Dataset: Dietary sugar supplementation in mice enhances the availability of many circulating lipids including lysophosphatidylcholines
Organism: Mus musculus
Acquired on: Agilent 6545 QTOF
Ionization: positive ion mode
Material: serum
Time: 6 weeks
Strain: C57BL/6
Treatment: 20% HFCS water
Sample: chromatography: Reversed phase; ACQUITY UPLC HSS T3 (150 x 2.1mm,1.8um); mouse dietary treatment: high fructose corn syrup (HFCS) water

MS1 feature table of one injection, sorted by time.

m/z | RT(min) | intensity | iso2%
1346.1 | 17.75 | 3.6e2 | -
560.5 | 17.76 | 2.1e3 | -
538.5 | 17.76 | 1.7e3 | -
625.6 | 17.76 | 9.4e2 | -
754.6 | 17.76 | 3.5e2 | -
1028.5 | 17.76 | 3.5e2 | -
867.5 | 17.77 | 1.1e3 | -
791.5 | 17.77 | 7.7e2 | -
776.6 | 17.77 | 7.0e2 | -
944.6 | 17.77 | 6.7e2 | -
521.5 | 17.77 | 4.2e2 | -
849.6 | 17.77 | 4.1e2 | -
399.4 | 17.77 | 3.8e2 | -
964.8 | 17.78 | 7.8e2 | -
774.6 | 17.79 | 6.8e2 | -
969.7 | 17.79 | 6.0e2 | -
576.5 | 17.79 | 3.6e2 | -
895.6 | 17.79 | 4.4e2 | -
832.6 | 17.80 | 2.2e3 | -
941.7 | 17.80 | 6.4e2 | -
528.4 | 17.80 | 4.7e2 | -
851.6 | 17.80 | 3.6e2 | -
866.5 | 17.81 | 1.5e3 | -
777.6 | 17.81 | 4.0e2 | -
752.6 | 17.83 | 6.4e2 | -
283.3 | 17.84 | 7.1e2 | -
627.3 | 17.84 | 3.9e2 | -
820.6 | 17.85 | 6.1e2 | -
643.3 | 17.85 | 5.1e2 | -
242.9 | 17.86 | 5.4e2 | -
220.9 | 17.86 | 4.4e2 | -
718.6 | 17.87 | 3.7e2 | -
374.4 | 17.87 | 3.6e2 | -
744.5 | 17.89 | 4.0e2 | -
673.6 | 17.89 | 2.3e3 | 15
687.6 | 17.89 | 7.3e2 | -
748.5 | 17.89 | 5.7e2 | -
361.4 | 17.89 | 4.0e2 | -
608.5 | 17.90 | 1.1e3 | -
586.5 | 17.91 | 1.5e3 | -
744.6 | 17.93 | 9.7e2 | -
822.1 | 17.93 | 6.1e2 | -
766.5 | 17.93 | 5.5e2 | -
388.4 | 17.93 | 4.6e2 | -
445.4 | 17.94 | 2.1e3 | -
858.6 | 17.94 | 9.6e2 | -
842.6 | 17.94 | 6.8e2 | -
616.5 | 17.94 | 4.2e2 | -
921.6 | 17.94 | 4.0e2 | -
895.6 | 17.95 | 4.3e2 | -
820.6 | 17.96 | 2.4e3 | -
892.6 | 17.96 | 1.7e3 | -
446.4 | 17.96 | 6.0e2 | -
1032.5 | 17.96 | 5.2e2 | -
745.6 | 17.96 | 4.6e2 | -
159.0 | 17.96 | 4.0e2 | -
919.6 | 17.97 | 2.1e3 | -
796.6 | 17.97 | 7.4e2 | -
850.6 | 17.98 | 2.0e3 | -
1010.6 | 17.98 | 5.9e2 | -
970.6 | 17.98 | 5.2e2 | -
822.6 | 17.98 | 7.1e2 | -
843.6 | 17.98 | 4.2e2 | -
797.6 | 17.98 | 3.9e2 | -
766.6 | 17.98 | 3.8e2 | -
774.6 | 17.99 | 2.2e3 | -
788.6 | 17.99 | 1.8e3 | -
796.6 | 17.99 | 6.6e2 | -
835.1 | 18.00 | 1.2e3 | -
821.6 | 18.01 | 8.9e2 | -
852.6 | 18.01 | 4.3e2 | -
824.1 | 18.01 | 3.7e2 | -
815.6 | 18.02 | 2.1e3 | -
838.6 | 18.02 | 9.6e2 | -
744.6 | 18.02 | 6.7e2 | -
369.4 | 18.02 | 4.6e2 | -
764.6 | 18.03 | 2.6e3 | 16
360.4 | 18.03 | 2.6e3 | -
721.6 | 18.03 | 3.9e2 | -
159.0 | 18.03 | 3.7e2 | -
823.6 | 18.04 | 4.7e2 | -
613.5 | 18.04 | 3.6e2 | -
650.6 | 18.05 | 2.3e3 | 12
863.7 | 18.05 | 7.6e2 | -
790.6 | 18.05 | 7.2e2 | -
839.6 | 18.05 | 5.7e2 | -
664.6 | 18.05 | 5.7e2 | -
752.6 | 18.05 | 5.4e2 | -
877.7 | 18.05 | 4.8e2 | -
607.5 | 18.05 | 4.1e2 | -
846.6 | 18.05 | 3.6e2 | -
563.5 | 18.06 | 1.6e3 | -
820.5 | 18.07 | 1.5e3 | -
794.6 | 18.07 | 6.5e2 | -
825.6 | 18.07 | 4.2e2 | -
388.4 | 18.07 | 3.9e2 | -
1492.9 | 18.08 | 1.2e3 | -
1470.9 | 18.08 | 1.2e3 | -
720.6 | 18.08 | 7.2e2 | -
585.5 | 18.08 | 7.1e2 | -
752.6 | 18.08 | 6.3e2 | -
802.6 | 18.08 | 6.1e2 | -
529.5 | 18.09 | 1.6e3 | -
761.6 | 18.09 | 1.4e3 | -
824.6 | 18.09 | 8.5e2 | -
718.6 | 18.09 | 4.0e2 | -
769.4 | 18.10 | 4.9e2 | -
768.9 | 18.11 | 5.8e2 | -
775.7 | 18.11 | 4.5e2 | -
567.4 | 18.11 | 4.1e2 | -
696.5 | 18.12 | 9.3e2 | -
530.5 | 18.12 | 5.9e2 | -
484.4 | 18.12 | 4.4e2 | -
748.6 | 18.12 | 4.1e2 | -
663.5 | 18.15 | 7.5e2 | -
748.6 | 18.15 | 3.7e2 | -
1109.7 | 18.16 | 6.0e2 | -
788.6 | 18.18 | 6.6e2 | -
658.5 | 18.18 | 3.5e2 | -
540.5 | 18.19 | 3.9e2 | -
760.6 | 18.21 | 2.4e3 | -
747.6 | 18.21 | 1.4e3 | -
768.6 | 18.21 | 9.5e2 | -
716.4 | 18.21 | 3.6e2 | -
562.5 | 18.22 | 5.9e2 | -
585.5 | 18.23 | 3.8e2 | -
805.6 | 18.23 | 3.7e2 | -
822.5 | 18.24 | 1.4e3 | -
865.7 | 18.24 | 4.3e2 | -
890.5 | 18.24 | 3.9e2 | -
450.4 | 18.24 | 3.5e2 | -
785.6 | 18.27 | 3.7e2 | -
283.3 | 18.28 | 7.7e2 | -
818.6 | 18.28 | 4.5e2 | -
800.6 | 18.29 | 1.8e3 | -
796.6 | 18.29 | 1.5e3 | -
838.6 | 18.29 | 1.1e3 | -
639.5 | 18.29 | 5.7e2 | -
572.4 | 18.29 | 5.2e2 | -
822.6 | 18.29 | 4.7e2 | -
571.4 | 18.29 | 4.0e2 | -
822.6 | 18.30 | 6.6e2 | -
242.9 | 18.30 | 6.2e2 | -
636.6 | 18.31 | 3.9e2 | -
850.6 | 18.31 | 3.6e2 | -
560.5 | 18.32 | 1.1e3 | -
702.5 | 18.32 | 5.6e2 | -
660.5 | 18.32 | 4.5e2 | -
220.9 | 18.33 | 5.9e2 | -
796.6 | 18.34 | 1.4e3 | -
575.5 | 18.34 | 4.6e2 | -
528.4 | 18.34 | 4.0e2 | -
581.6 | 18.36 | 6.7e2 | -
704.5 | 18.36 | 4.0e2 | -
559.5 | 18.37 | 2.6e3 | -
759.6 | 18.37 | 5.0e2 | -
413.4 | 18.37 | 7.9e2 | -
815.6 | 18.37 | 4.0e2 | -
796.5 | 18.38 | 1.1e3 | -
759.6 | 18.38 | 7.6e2 | -
832.6 | 18.38 | 4.5e2 | -
781.6 | 18.38 | 3.6e2 | -
774.5 | 18.39 | 2.3e3 | 19
807.6 | 18.40 | 5.8e2 | -
785.6 | 18.40 | 4.7e2 | -
375.4 | 18.40 | 4.6e2 | -
374.4 | 18.41 | 1.0e3 | -
785.7 | 18.41 | 9.2e2 | -
804.5 | 18.41 | 4.4e2 | -
864.5 | 18.41 | 4.1e2 | -
648.6 | 18.42 | 3.8e2 | -
784.6 | 18.42 | 9.5e2 | -
728.6 | 18.42 | 4.3e2 | -
445.4 | 18.43 | 3.7e2 | -
762.6 | 18.44 | 2.6e3 | -
759.6 | 18.45 | 4.1e2 | -
663.5 | 18.47 | 7.4e2 | -
794.6 | 18.47 | 3.8e2 | -
537.5 | 18.48 | 1.1e3 | -
772.6 | 18.51 | 8.6e2 | -
515.4 | 18.52 | 5.5e2 | -
868.6 | 18.52 | 1.1e3 | -
570.5 | 18.52 | 4.6e2 | -
832.6 | 18.52 | 3.5e2 | -
761.6 | 18.53 | 7.0e2 | -
986.6 | 18.53 | 4.7e2 | -
1008.5 | 18.53 | 3.7e2 | -
895.6 | 18.54 | 2.2e3 | -
514.4 | 18.54 | 1.2e3 | -
778.7 | 18.54 | 6.9e2 | -
585.4 | 18.54 | 3.9e2 | -
833.7 | 18.55 | 2.7e3 | -
826.6 | 18.55 | 2.0e3 | 20
811.1 | 18.55 | 1.5e3 | -
569.5 | 18.55 | 8.6e2 | -
1169.7 | 18.55 | 4.6e2 | -
846.7 | 18.55 | 4.2e2 | -
800.1 | 18.55 | 4.1e2 | -
1506.9 | 18.56 | 1.2e3 | -
1484.9 | 18.56 | 1.2e3 | -
775.9 | 18.56 | 6.9e2 | -
870.6 | 18.56 | 6.2e2 | -
1170.2 | 18.56 | 6.0e2 | -
776.4 | 18.56 | 5.7e2 | -
835.7 | 18.56 | 4.5e2 | -
754.6 | 18.57 | 2.6e3 | 14
869.6 | 18.57 | 6.3e2 | -
1158.8 | 18.57 | 4.2e2 | -
780.6 | 18.57 | 6.2e2 | -
369.4 | 18.57 | 4.3e2 | -
776.6 | 18.58 | 1.1e3 | -
675.5 | 18.58 | 4.2e2 | -
802.6 | 18.58 | 3.5e2 | -
689.5 | 18.59 | 2.0e3 | -
684.6 | 18.59 | 1.4e3 | -
728.6 | 18.59 | 8.1e2 | -
786.7 | 18.59 | 4.9e2 | -
402.4 | 18.59 | 3.7e2 | -
807.6 | 18.59 | 3.7e2 | -
670.5 | 18.59 | 3.6e2 | -
761.6 | 18.60 | 7.5e2 | -
705.5 | 18.60 | 5.4e2 | -
798.5 | 18.60 | 4.4e2 | -
806.6 | 18.60 | 3.9e2 | -
838.6 | 18.61 | 4.1e2 | -
815.6 | 18.62 | 1.3e3 | -
837.6 | 18.62 | 4.7e2 | -
785.7 | 18.62 | 8.8e2 | -
946.6 | 18.62 | 6.2e2 | -
283.3 | 18.63 | 7.9e2 | -
814.6 | 18.64 | 2.6e3 | -
388.4 | 18.65 | 4.1e2 | -
816.6 | 18.66 | 4.3e2 | -
375.4 | 18.67 | 8.4e2 | -
283.3 | 18.69 | 5.7e2 | -
936.6 | 18.69 | 3.7e2 | -
220.9 | 18.73 | 4.6e2 | -
969.7 | 18.74 | 4.6e2 | -
580.4 | 18.74 | 4.3e2 | -
730.6 | 18.75 | 8.3e2 | -
284.3 | 18.76 | 3.6e2 | -
484.4 | 18.76 | 3.9e2 | -
753.6 | 18.77 | 2.2e3 | -
804.6 | 18.77 | 1.8e3 | 20
731.6 | 18.77 | 3.7e2 | -
794.6 | 18.78 | 5.8e2 | -
756.6 | 18.79 | 2.5e3 | -
702.4 | 18.79 | 1.6e3 | -
1441.1 | 18.79 | 5.4e2 | -
782.7 | 18.80 | 8.9e2 | -
589.5 | 18.80 | 3.6e2 | -
520.5 | 18.83 | 5.2e2 | -
770.4 | 18.84 | 5.5e2 | -
754.5 | 18.84 | 5.5e2 | -
721.5 | 18.85 | 2.1e3 | 25
792.6 | 18.85 | 1.8e3 | -
1325.9 | 18.85 | 1.0e3 | -
607.4 | 18.85 | 7.5e2 | -
944.7 | 18.85 | 5.4e2 | -
743.4 | 18.85 | 4.0e2 | -
1363.9 | 18.86 | 1.4e3 | -
703.4 | 18.86 | 8.2e2 | -
177.0 | 18.90 | 3.7e2 | -
532.5 | 18.90 | 3.7e2 | -
660.5 | 18.91 | 4.7e2 | -
665.5 | 18.93 | 1.2e3 | -
1277.9 | 18.93 | 3.9e2 | -
808.7 | 18.94 | 7.2e2 | -
616.5 | 18.94 | 6.4e2 | -
672.4 | 18.94 | 3.6e2 | -
588.5 | 18.95 | 1.8e3 | -
566.6 | 18.95 | 1.0e3 | -
610.2 | 18.95 | 4.6e2 | -
653.7 | 18.95 | 4.3e2 | -
802.6 | 18.95 | 4.0e2 | -
830.7 | 18.96 | 2.6e3 | 18
799.7 | 18.96 | 7.0e2 | -
548.5 | 18.96 | 5.8e2 | -
484.4 | 18.96 | 4.8e2 | -
808.7 | 18.96 | 8.4e2 | -
242.9 | 18.97 | 5.3e2 | -
846.6 | 18.97 | 3.7e2 | -
936.6 | 18.97 | 3.4e2 | -
631.5 | 19.00 | 6.0e2 | -
611.5 | 19.00 | 4.6e2 | -
159.0 | 19.00 | 4.5e2 | -
264.9 | 19.00 | 5.7e2 | -
616.5 | 19.01 | 1.3e3 | -
782.6 | 19.01 | 3.7e2 | -
810.6 | 19.03 | 6.6e2 | -
615.5 | 19.04 | 2.7e3 | -
610.5 | 19.04 | 9.9e2 | -
788.6 | 19.08 | 1.2e3 | -
866.7 | 19.08 | 1.0e3 | -
844.7 | 19.08 | 5.5e2 | -
840.7 | 19.09 | 4.7e2 | -
805.6 | 19.10 | 9.6e2 | -
283.3 | 19.10 | 7.5e2 | -
714.6 | 19.11 | 1.8e3 | -
788.6 | 19.11 | 1.3e3 | -
779.7 | 19.11 | 8.6e2 | -
675.6 | 19.11 | 3.9e2 | -
852.6 | 19.12 | 4.3e2 | -
828.6 | 19.12 | 3.7e2 | -
636.6 | 19.13 | 2.1e3 | -
848.6 | 19.13 | 5.8e2 | -
369.4 | 19.13 | 5.0e2 | -
337.3 | 19.13 | 4.1e2 | -
799.7 | 19.14 | 3.5e2 | -
657.5 | 19.15 | 1.3e3 | 29
788.6 | 19.15 | 1.1e3 | -
793.8 | 19.15 | 4.2e2 | -
826.6 | 19.15 | 1.9e3 | -
848.6 | 19.15 | 1.0e3 | -
339.3 | 19.15 | 4.4e2 | -
782.6 | 19.15 | 4.2e2 | -
601.5 | 19.15 | 3.5e2 | -
637.6 | 19.16 | 9.9e2 | -
388.4 | 19.16 | 5.8e2 | -
643.5 | 19.16 | 5.8e2 | -
787.6 | 19.16 | 4.0e2 | -
220.9 | 19.17 | 4.3e2 | -
283.3 | 19.20 | 6.1e2 | -
288.9 | 19.20 | 3.7e2 | -
484.4 | 19.21 | 3.6e2 | -
766.6 | 19.23 | 5.9e2 | -
788.6 | 19.25 | 8.3e2 | -
714.6 | 19.28 | 2.1e3 | 15
779.8 | 19.29 | 1.2e3 | -
674.6 | 19.29 | 1.1e3 | -
792.6 | 19.29 | 8.9e2 | -
564.4 | 19.29 | 8.8e2 | -
851.6 | 19.30 | 4.8e2 | -
818.7 | 19.30 | 1.5e3 | -
828.6 | 19.30 | 1.4e3 | -
850.7 | 19.30 | 1.3e3 | -
829.6 | 19.30 | 8.6e2 | -
850.6 | 19.30 | 8.2e2 | -
794.8 | 19.30 | 3.9e2 | -
741.6 | 19.31 | 6.8e2 | -
796.7 | 19.31 | 5.0e2 | -
824.7 | 19.32 | 7.2e2 | -
828.7 | 19.32 | 5.6e2 | -
177.0 | 19.33 | 5.0e2 | -
590.5 | 19.33 | 4.2e2 | -
802.7 | 19.33 | 3.8e2 | -
936.6 | 19.33 | 3.6e2 | -
792.6 | 19.34 | 1.0e3 | -
788.6 | 19.35 | 7.6e2 | -
388.4 | 19.36 | 1.5e3 | -
338.3 | 19.36 | 4.9e2 | -
227.0 | 19.36 | 4.6e2 | -
389.4 | 19.39 | 5.4e2 | -
730.6 | 19.40 | 5.1e2 | -
893.6 | 19.40 | 4.1e2 | -
788.6 | 19.42 | 6.7e2 | -
283.3 | 19.43 | 7.2e2 | -
780.6 | 19.44 | 1.5e3 | 19
903.7 | 19.44 | 1.2e3 | -
920.6 | 19.44 | 7.4e2 | -
893.6 | 19.44 | 4.5e2 | -
484.4 | 19.44 | 4.1e2 | -
802.6 | 19.44 | 7.4e2 | -
892.5 | 19.44 | 4.0e2 | -
836.2 | 19.44 | 3.5e2 | -
971.6 | 19.46 | 4.8e2 | -
848.7 | 19.47 | 8.8e2 | -
664.6 | 19.47 | 4.0e2 | -
822.6 | 19.48 | 1.1e3 | -
809.7 | 19.48 | 7.3e2 | -
609.6 | 19.48 | 4.3e2 | -
787.7 | 19.49 | 1.7e3 | -
402.4 | 19.49 | 5.3e2 | -
743.6 | 19.49 | 3.8e2 | -
242.9 | 19.49 | 5.1e2 | -
823.6 | 19.50 | 5.9e2 | -
754.6 | 19.50 | 5.5e2 | -
819.7 | 19.50 | 3.9e2 | -
800.7 | 19.50 | 3.6e2 | -
548.5 | 19.51 | 6.4e2 | -
587.6 | 19.52 | 2.2e3 | -
732.6 | 19.52 | 7.2e2 | -
788.7 | 19.52 | 6.9e2 | -
836.7 | 19.54 | 8.0e2 | -
549.4 | 19.55 | 5.4e2 | -
220.9 | 19.55 | 4.3e2 | -
430.4 | 19.56 | 5.5e2 | -
790.6 | 19.56 | 4.0e2 | -
445.4 | 19.57 | 2.2e3 | -
816.7 | 19.57 | 5.6e2 | -
848.8 | 19.58 | 4.1e2 | -
545.5 | 19.58 | 3.8e2 | -
861.8 | 19.58 | 3.5e2 | -
429.4 | 19.59 | 8.2e2 | -
805.6 | 19.59 | 4.5e2 | -
529.5 | 19.59 | 5.3e2 | -
369.4 | 19.59 | 4.9e2 | -
847.8 | 19.60 | 6.3e2 | -
782.6 | 19.61 | 1.7e3 | 21
804.6 | 19.61 | 9.2e2 | -
